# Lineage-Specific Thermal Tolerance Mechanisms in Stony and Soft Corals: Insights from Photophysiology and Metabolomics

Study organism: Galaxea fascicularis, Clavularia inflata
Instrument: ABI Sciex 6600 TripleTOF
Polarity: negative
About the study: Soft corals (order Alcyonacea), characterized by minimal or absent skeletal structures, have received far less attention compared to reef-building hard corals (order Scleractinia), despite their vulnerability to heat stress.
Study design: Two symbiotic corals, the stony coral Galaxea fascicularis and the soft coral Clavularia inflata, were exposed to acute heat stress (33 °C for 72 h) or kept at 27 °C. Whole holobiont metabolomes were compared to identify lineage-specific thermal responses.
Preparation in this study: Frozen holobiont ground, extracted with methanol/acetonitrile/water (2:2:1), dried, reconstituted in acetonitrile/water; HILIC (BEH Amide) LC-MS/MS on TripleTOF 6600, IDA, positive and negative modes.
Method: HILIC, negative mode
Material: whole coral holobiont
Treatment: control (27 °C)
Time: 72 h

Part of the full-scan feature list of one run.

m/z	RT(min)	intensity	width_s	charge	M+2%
845.6082	1.09	6.5e3	10	-	-
860.6012	1.09	5.6e3	24	1	-
169.0138	1.09	4.6e3	14	-	-
842.6251	1.09	4.4e3	5	-	-
317.0896	1.09	4.1e3	10	-	-
311.9996	1.09	3.5e3	3	-	-
399.2147	1.09	3.3e3	5	-	-
241.0089	1.09	2.7e3	21	-	-
297.2240	1.09	2.4e3	4	-	-
157.1231	1.10	1.4e4	82	-	-
645.3605	1.10	1.1e4	7	1	-
247.1334	1.10	1.0e4	15	-	-
439.1958	1.10	7.8e3	8	-	-
708.3564	1.10	6.0e3	7	-	-
296.9852	1.10	4.5e3	6	-	-
553.2669	1.10	4.2e3	22	-	-
248.1879	1.10	3.6e3	82	-	-
398.2164	1.10	3.4e3	9	-	-
433.3042	1.10	3.4e3	5	-	-
502.1925	1.10	3.3e3	5	-	-
225.0402	1.10	2.4e3	5	-	-
305.2467	1.10	2.3e3	4	-	-
233.1179	1.11	7.4e3	11	-	-
393.2617	1.11	6.2e3	5	-	-
284.9914	1.11	4.5e3	51	-	-
223.1326	1.11	3.7e3	7	-	-
220.1080	1.11	3.7e3	23	-	-
189.1276	1.11	3.6e3	9	-	-
119.9757	1.11	3.3e3	25	-	-
181.0861	1.11	2.9e3	17	-	-
205.1226	1.11	2.9e3	8	-	-
201.0257	1.11	2.7e3	4	-	-
847.6155	1.11	2.6e3	4	-	-
210.0228	1.12	2.5e4	18	1	-
283.2635	1.12	2.3e4	62	1	-
184.1341	1.12	2.2e4	12	-	-
169.0866	1.12	1.7e4	11	-	-
839.4962	1.12	1.4e4	13	1	28
99.9255	1.12	1.1e4	57	-	-
271.2257	1.12	1.0e4	9	-	-
681.3383	1.12	9.8e3	7	-	-
237.0335	1.12	8.7e3	15	-	-
117.9285	1.12	4.9e3	49	-	-
161.0960	1.12	4.7e3	14	-	-
229.1265	1.12	3.6e3	8	-	-
292.1218	1.13	3.2e4	16	1	-
239.0495	1.13	2.2e4	17	-	-
188.0021	1.13	2.0e4	19	-	-
273.2217	1.13	1.4e4	11	1	-
261.0071	1.13	8.0e3	51	-	-
139.0761	1.13	7.5e3	14	-	-
420.1976	1.13	7.2e3	8	-	-
171.1384	1.13	6.8e3	47	-	-
527.2514	1.13	6.0e3	26	-	-
311.2201	1.13	6.0e3	8	-	-
334.1634	1.13	5.9e3	10	-	-
172.0248	1.13	5.8e3	20	-	-
219.1750	1.13	5.5e3	78	-	-
754.5766	1.13	5.2e3	11	-	-
167.0710	1.13	4.4e3	17	-	-
462.2947	1.13	3.0e3	7	-	-
185.1534	1.13	2.7e3	17	-	-
250.0720	1.13	2.4e3	8	-	-
371.1958	1.14	1.5e4	9	1	-
256.2357	1.14	8.2e3	49	-	-
587.2722	1.14	7.9e3	16	1	-
417.2239	1.14	7.8e3	7	-	-
790.5485	1.14	6.7e3	10	-	-
497.2731	1.14	5.9e3	11	-	-
277.1159	1.14	5.7e3	9	-	-
287.2007	1.14	5.0e3	13	-	-
393.1807	1.14	4.4e3	8	-	-
693.4314	1.14	3.9e3	3	-	-
199.1699	1.14	3.7e3	77	-	-
805.5559	1.14	3.5e3	8	-	-
361.1170	1.14	3.3e3	10	-	-
601.4228	1.14	3.3e3	8	-	-
887.5581	1.14	3.1e3	6	-	-
306.1379	1.14	3.0e3	14	-	-
597.3271	1.14	2.8e3	4	-	-
477.2778	1.14	2.4e3	7	-	-
450.1587	1.14	2.3e3	5	-	-
228.1236	1.16	2.3e4	11	-	-
515.2839	1.16	1.9e4	7	1	-
221.1175	1.16	1.1e4	22	-	-
339.1919	1.16	9.0e3	21	-	-
250.1443	1.16	6.6e3	90	-	-
125.9285	1.16	4.1e3	64	-	-
179.1071	1.16	3.0e3	9	-	-
205.0352	1.16	2.7e3	18	-	-
434.2674	1.16	2.5e3	9	-	-
430.2069	1.17	1.2e4	6	1	-
233.1544	1.17	7.2e3	88	-	-
227.2008	1.17	6.2e3	39	-	-
403.1865	1.17	5.0e3	6	-	-
171.0773	1.17	4.7e3	8	-	-
816.4926	1.17	3.8e3	7	-	-
169.0605	1.17	3.8e3	19	-	-
269.0604	1.17	3.1e3	14	-	-
495.2579	1.17	2.9e3	7	-	-
137.0604	1.18	2.5e4	14	1	-
817.5118	1.18	1.1e4	12	1	-
369.1810	1.18	6.1e3	11	-	-
220.1461	1.18	3.7e3	45	-	-
811.4651	1.18	3.4e3	8	-	-
281.0751	1.18	3.1e3	9	-	-
177.1282	1.18	2.8e3	13	-	-
222.0746	1.18	2.3e3	5	-	-
819.5274	1.19	2.3e4	13	1	29
349.2350	1.19	1.7e4	9	1	-
403.2602	1.19	9.9e3	10	-	-
275.0159	1.19	8.4e3	11	-	-
267.1959	1.19	8.3e3	15	-	-
175.1125	1.19	7.5e3	28	-	-
193.1228	1.19	7.3e3	16	-	-
637.2647	1.19	7.1e3	7	-	-
355.1891	1.19	6.6e3	25	-	-
762.5283	1.19	4.1e3	7	-	-
332.1526	1.19	3.1e3	7	-	-
508.2308	1.19	3.0e3	8	-	-
185.0815	1.19	2.8e3	9	-	-
297.1845	1.19	2.6e3	4	-	-
483.2637	1.19	2.3e3	9	-	-
357.2061	1.20	2.3e4	14	1	-
347.2197	1.20	1.5e4	7	1	-
726.5488	1.20	1.1e4	10	1	-
789.4820	1.20	9.5e3	12	1	-
483.1159	1.20	8.9e3	27	-	-
415.1808	1.20	8.0e3	5	-	-
673.2413	1.20	6.5e3	7	-	-
255.0441	1.20	6.5e3	20	-	-
787.4659	1.20	5.0e3	13	-	-
148.0399	1.20	4.7e3	20	-	-
290.1060	1.20	3.0e3	7	-	-
325.0283	1.20	2.5e3	13	-	-
861.5881	1.20	2.4e3	8	-	-
771.5157	1.21	1.6e4	11	-	-
513.2707	1.21	9.4e3	9	-	-
785.4488	1.21	5.7e3	14	1	-
635.4498	1.21	5.2e3	8	-	-
474.2558	1.21	4.5e3	15	-	-
233.0407	1.21	2.8e3	33	-	-
405.1853	1.21	2.7e3	5	-	-
293.2110	1.22	1.9e4	5	1	-
621.4340	1.22	1.3e4	9	1	-
522.2711	1.22	7.9e3	18	-	-
269.9918	1.22	7.6e3	28	-	-
804.5499	1.22	6.0e3	28	-	-
647.4516	1.22	5.0e3	7	-	-
486.1966	1.22	2.7e3	5	-	-
561.4127	1.22	2.4e3	5	-	-
170.9964	1.23	7.7e3	13	-	-
387.1788	1.23	7.6e3	34	-	-
607.4206	1.23	5.4e3	8	-	-
229.0023	1.23	4.9e3	9	-	-
263.1284	1.23	4.6e3	14	-	-
163.0761	1.23	3.8e3	14	-	-
265.1087	1.23	3.4e3	14	-	-
180.0315	1.23	2.3e3	17	-	-
199.1333	1.24	2.2e4	9	1	-
300.0391	1.24	1.8e4	20	1	-
217.1441	1.24	9.1e3	5	-	-
124.0400	1.24	9.0e3	18	-	-
243.1750	1.24	5.4e3	9	-	-
769.4877	1.24	5.2e3	13	-	-
563.2247	1.24	3.9e3	5	-	-
293.1289	1.24	3.8e3	26	-	-
198.9736	1.24	3.8e3	14	-	-
317.0325	1.24	3.4e3	11	-	-
392.1088	1.24	2.8e3	22	-	-
413.1802	1.26	3.1e4	10	1	-
476.1753	1.26	1.2e4	9	1	-
712.5336	1.26	6.2e3	7	-	-
283.1180	1.26	4.8e3	19	-	-
325.1925	1.26	4.7e3	28	-	-
833.5698	1.26	4.0e3	6	-	-
421.1874	1.26	3.9e3	15	-	-
779.4982	1.26	3.8e3	5	-	-
343.1564	1.26	3.5e3	13	-	-
139.0398	1.26	3.0e3	10	-	-
206.0448	1.26	2.8e3	34	-	-
189.0035	1.26	2.6e3	16	-	-
635.3169	1.26	2.6e3	4	-	-
145.0474	1.26	2.3e3	6	-	-
273.1851	1.27	1.9e4	7	1	-
224.0324	1.27	1.8e4	47	-	-
170.0456	1.27	8.0e3	44	-	-
206.0221	1.27	4.7e3	36	-	-
211.1334	1.27	3.4e3	20	-	-
1083.5965	1.27	3.3e3	3	-	-
319.1894	1.27	3.0e3	10	-	-
761.0311	1.27	2.8e3	5	-	-
229.1959	1.27	2.7e3	3	-	-
287.0845	1.28	5.8e3	14	-	-
637.3308	1.28	2.9e3	7	-	-
577.2495	1.28	2.5e3	12	-	-
761.4498	1.29	2.3e4	11	1	-
364.2563	1.29	1.9e4	11	-	-
757.5009	1.29	1.7e4	11	1	14
435.2862	1.29	1.6e4	11	1	-
